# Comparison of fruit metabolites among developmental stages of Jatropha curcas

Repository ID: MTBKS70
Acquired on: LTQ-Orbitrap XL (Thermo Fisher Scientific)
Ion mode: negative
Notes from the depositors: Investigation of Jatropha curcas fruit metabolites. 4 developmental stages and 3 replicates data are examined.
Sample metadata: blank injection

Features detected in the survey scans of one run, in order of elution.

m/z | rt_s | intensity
577.194 | 2153 | 3.3e4
220.967 | 2153 | 3.1e4
393.222 | 2155 | 3.6e4
344.978 | 2155 | 3.6e4
550.259 | 2155 | 3.1e4
791.648 | 2155 | 2.9e4
285.206 | 2157 | 4.6e4
579.230 | 2159 | 5.9e4
581.227 | 2159 | 5.2e4
623.274 | 2159 | 4.4e4
371.225 | 2159 | 4.0e4
392.291 | 2159 | 4.0e4
565.251 | 2160 | 3.1e4
829.317 | 2162 | 6.0e4
866.299 | 2164 | 6.6e4
649.364 | 2164 | 4.6e4
577.088 | 2166 | 5.1e4
577.067 | 2166 | 4.7e4
445.235 | 2166 | 4.0e4
567.248 | 2166 | 3.1e4
430.972 | 2166 | 3.0e4
330.979 | 2167 | 4.7e4
243.196 | 2167 | 3.1e4
417.092 | 2169 | 3.4e4
577.128 | 2171 | 5.0e4
364.891 | 2173 | 4.6e4
563.235 | 2173 | 3.7e4
1100.682 | 2174 | 6.3e4
480.007 | 2174 | 5.9e4
581.227 | 2174 | 5.8e4
785.449 | 2174 | 5.7e4
578.111 | 2174 | 4.5e4
705.254 | 2174 | 4.3e4
373.240 | 2174 | 3.1e4
174.956 | 2174 | 3.1e4
700.208 | 2176 | 6.8e4
338.135 | 2176 | 5.8e4
710.385 | 2176 | 3.3e4
1042.608 | 2178 | 3.4e4
313.238 | 2178 | 3.2e4
1451.795 | 2180 | 6.9e4
451.291 | 2180 | 5.3e4
411.150 | 2180 | 3.6e4
787.446 | 2180 | 3.3e4
482.004 | 2182 | 4.2e4
194.988 | 2182 | 3.8e4
402.147 | 2182 | 3.1e4
867.291 | 2183 | 5.0e4
964.506 | 2183 | 4.6e4
220.965 | 2183 | 4.1e4
280.982 | 2183 | 3.7e4
491.132 | 2183 | 3.7e4
570.103 | 2183 | 3.2e4
348.108 | 2185 | 3.4e4
1041.635 | 2185 | 3.2e4
323.171 | 2185 | 3.0e4
892.314 | 2187 | 5.3e4
376.296 | 2187 | 5.0e4
494.122 | 2187 | 4.8e4
422.257 | 2187 | 4.6e4
420.241 | 2187 | 4.5e4
386.075 | 2187 | 4.0e4
534.125 | 2187 | 3.8e4
461.114 | 2189 | 5.7e4
579.105 | 2189 | 5.4e4
435.241 | 2189 | 4.5e4
581.246 | 2189 | 3.6e4
415.109 | 2190 | 6.2e4
568.105 | 2190 | 3.2e4
1053.283 | 2190 | 3.1e4
220.967 | 2190 | 3.0e4
565.250 | 2192 | 4.8e4
146.938 | 2192 | 4.4e4
687.576 | 2194 | 4.9e4
321.173 | 2194 | 4.1e4
380.976 | 2194 | 3.9e4
407.249 | 2194 | 3.4e4
198.966 | 2196 | 6.7e4
577.178 | 2196 | 4.8e4
1162.673 | 2196 | 2.9e4
576.115 | 2197 | 6.5e4
198.963 | 2197 | 4.2e4
230.986 | 2197 | 3.6e4
188.718 | 2199 | 5.1e4
527.288 | 2199 | 5.0e4
188.726 | 2199 | 4.5e4
188.737 | 2199 | 3.6e4
577.049 | 2201 | 4.6e4
198.967 | 2202 | 7.1e4
188.707 | 2202 | 6.2e4
319.058 | 2202 | 5.8e4
630.010 | 2202 | 4.9e4
549.154 | 2204 | 7.0e4
603.179 | 2204 | 5.4e4
844.115 | 2204 | 4.9e4
577.068 | 2204 | 4.2e4
577.165 | 2204 | 4.1e4
285.207 | 2204 | 3.9e4
965.589 | 2204 | 3.8e4
478.059 | 2204 | 3.3e4
